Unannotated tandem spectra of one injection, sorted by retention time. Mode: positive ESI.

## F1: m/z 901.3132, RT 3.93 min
BIG PEAKS [>30%]: 616.1768 617.1798 | MID-SIZE PEAKS [5-30%]: 557.1631 614.1729 | SMALL PEAKS [<5%]: 615.1654 618.1859 634.1907 635.1945 792.8428 849.8851

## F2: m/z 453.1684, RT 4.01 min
BIG PEAKS [>30%]: 453.1696 | MID-SIZE PEAKS [5-30%]: 145.1027 159.1147 233.0413 288.1365 326.0713 326.8385 391.8446 418.7552 438.3360

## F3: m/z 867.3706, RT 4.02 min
BIG PEAKS [>30%]: 453.1696 | MID-SIZE PEAKS [5-30%]: 437.1911 454.1719 608.1414 796.6279 841.2715 852.5564 853.3499 856.3563 864.9839

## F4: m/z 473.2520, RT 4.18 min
BIG PEAKS [>30%]: 199.0223 473.2510 | MID-SIZE PEAKS [5-30%]: 140.0393 200.0204 237.1810 337.2208 337.2672 355.1495 379.2978 470.3734

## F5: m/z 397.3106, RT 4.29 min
BIG PEAKS [>30%]: 397.3161 | MID-SIZE PEAKS [5-30%]: 81.0693 133.0976 147.1200 155.1122 159.1192 173.1331 235.1669 237.1839 255.2164

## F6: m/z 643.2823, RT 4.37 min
BIG PEAKS [>30%]: 643.2911 | MID-SIZE PEAKS [5-30%]: 227.1753 301.1200 303.0900 361.2810 373.0367 462.2014 464.2362 590.0795 600.8907

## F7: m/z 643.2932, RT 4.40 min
BIG PEAKS [>30%]: 643.2920 | MID-SIZE PEAKS [5-30%]: 265.0078 283.1081 311.2396 355.2147 361.2832 456.9385 463.2318 464.2263 581.2640

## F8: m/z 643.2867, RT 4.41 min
BIG PEAKS [>30%]: 643.2881 | MID-SIZE PEAKS [5-30%]: 223.1448 283.0155 286.9937 291.2407 369.2290 384.2614 463.2243 481.2353 585.1947

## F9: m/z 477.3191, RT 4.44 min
BIG PEAKS [>30%]: 477.3190 | MID-SIZE PEAKS [5-30%]: 105.0667 163.1498 271.1105 284.8282 289.1707 307.1983 325.2315 339.2903 405.1819

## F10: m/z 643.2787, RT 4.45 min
BIG PEAKS [>30%]: 643.2859 | MID-SIZE PEAKS [5-30%]: 283.0132 293.2141 315.1786 386.0106 401.2641 435.1852 463.2178 482.2392 624.0446

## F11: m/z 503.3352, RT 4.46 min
BIG PEAKS [>30%]: 80.9472 289.1831 337.2498 503.3353 | MID-SIZE PEAKS [5-30%]: 157.1266 161.1296 229.0932 484.3556 501.2968 501.3306

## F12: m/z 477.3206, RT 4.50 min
BIG PEAKS [>30%]: 477.3225 | MID-SIZE PEAKS [5-30%]: 115.0719 123.1173 278.0715 287.1149 299.1386 335.4016 390.7785 425.3394 474.3189

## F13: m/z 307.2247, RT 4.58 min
BIG PEAKS [>30%]: 307.2229 | MID-SIZE PEAKS [5-30%]: 97.1036 202.1684 241.1249 260.8812 281.1463 286.1603 289.2623 292.9125 299.1594

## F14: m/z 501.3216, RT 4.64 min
BIG PEAKS [>30%]: 501.3254 | MID-SIZE PEAKS [5-30%]: 205.0557 289.1819 308.0398 385.0187 403.0784 463.3391 470.2574 485.3215 499.3328

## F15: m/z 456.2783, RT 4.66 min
BIG PEAKS [>30%]: 456.2778 | MID-SIZE PEAKS [5-30%]: 175.0907 206.1983 235.1470 275.2390 288.2535 410.2662 411.2736 418.3103 429.2502

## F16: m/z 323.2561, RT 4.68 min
BIG PEAKS [>30%]: 323.2590 | MID-SIZE PEAKS [5-30%]: 157.1174 163.1122 191.1843 243.1235 275.1531 277.7717 279.2409 283.2659 287.2352

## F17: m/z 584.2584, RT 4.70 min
BIG PEAKS [>30%]: 297.1228 299.1418 387.3485 584.2582 | MID-SIZE PEAKS [5-30%]: 195.1359 229.0060 272.1279 403.0376 542.4039 556.7890

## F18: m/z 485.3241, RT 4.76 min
BIG PEAKS [>30%]: 485.3302 | MID-SIZE PEAKS [5-30%]: 205.1175 279.2468 280.2477 309.1710 403.3578 405.3723 447.3395 448.3606 483.3044

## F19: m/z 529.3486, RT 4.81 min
BIG PEAKS [>30%]: 307.1866 529.3516 | MID-SIZE PEAKS [5-30%]: 275.1582 289.1787 308.1896 389.2595 467.2573 493.3208 511.4049 527.3242

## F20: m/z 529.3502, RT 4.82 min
BIG PEAKS [>30%]: 307.1882 527.3365 529.3455 | MID-SIZE PEAKS [5-30%]: 211.1292 231.0506 253.1322 265.0314 265.1738 476.3668 503.1535

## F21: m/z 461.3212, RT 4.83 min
BIG PEAKS [>30%]: 461.3252 | MID-SIZE PEAKS [5-30%]: 289.2191 316.2475 319.2285 411.3359 423.3588 427.3196 445.3310 459.2747 459.3096

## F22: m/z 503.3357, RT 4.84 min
BIG PEAKS [>30%]: 503.3342 | MID-SIZE PEAKS [5-30%]: 127.1098 245.1505 281.2497 283.1853 289.1638 435.2084 459.2188 500.3393 501.3367

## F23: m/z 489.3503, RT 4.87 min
BIG PEAKS [>30%]: 487.3391 | MID-SIZE PEAKS [5-30%]: 170.1058 263.1528 265.2550 356.1729 468.2006 470.3290 471.3454 473.3643 486.3235

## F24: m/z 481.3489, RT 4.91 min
BIG PEAKS [>30%]: 481.3522 | MID-SIZE PEAKS [5-30%]: 175.1485 287.1394 339.2516 409.3169 419.3530 435.2300 447.3503 463.3468 479.3450

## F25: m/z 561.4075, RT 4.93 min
BIG PEAKS [>30%]: 561.4097 | MID-SIZE PEAKS [5-30%]: 198.9987 263.1257 281.1324 288.1310 519.2595 521.2791 523.2856 524.2893 537.2679

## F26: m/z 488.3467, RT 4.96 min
BIG PEAKS [>30%]: 485.3226 488.3444 | MID-SIZE PEAKS [5-30%]: 305.2459 377.2665 449.3781 467.3843 471.3466 472.3594 473.3247 486.3323

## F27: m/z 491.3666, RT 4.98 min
BIG PEAKS [>30%]: 489.3572 491.3699 | MID-SIZE PEAKS [5-30%]: 114.1005 249.1809 377.2649 425.3558 437.3351 455.3588 473.3497 488.3405

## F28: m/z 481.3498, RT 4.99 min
BIG PEAKS [>30%]: 481.3493 | MID-SIZE PEAKS [5-30%]: 339.2488 340.2537 403.3580 423.3485 467.3712 479.3391 479.3694 | SMALL PEAKS [<5%]: 277.2125 429.3326

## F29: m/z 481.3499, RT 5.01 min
BIG PEAKS [>30%]: 481.3501 | MID-SIZE PEAKS [5-30%]: 170.9938 219.1728 231.0999 287.1319 339.2528 355.2175 478.3631 479.3405 479.3706

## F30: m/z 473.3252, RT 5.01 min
BIG PEAKS [>30%]: 473.3248 | MID-SIZE PEAKS [5-30%]: 280.2406 371.2882 390.3564 416.3681 435.3517 436.3743 439.3617 471.3093 471.3434

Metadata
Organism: Homo sapiens
Mass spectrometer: maXis
Study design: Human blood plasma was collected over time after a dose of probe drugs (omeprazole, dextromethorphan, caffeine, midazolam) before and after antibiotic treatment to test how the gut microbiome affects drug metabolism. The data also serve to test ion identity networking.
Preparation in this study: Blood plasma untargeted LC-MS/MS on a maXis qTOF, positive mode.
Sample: method: LC-MS/MS positive mode maXis; time: 030 min after dosing; treatment: probe drugs (omeprazole, dextromethorphan, caffeine, midazolam); clinical group: after antibiotics; material: blood plasma
Title: INN - Drug Metabolism Blood
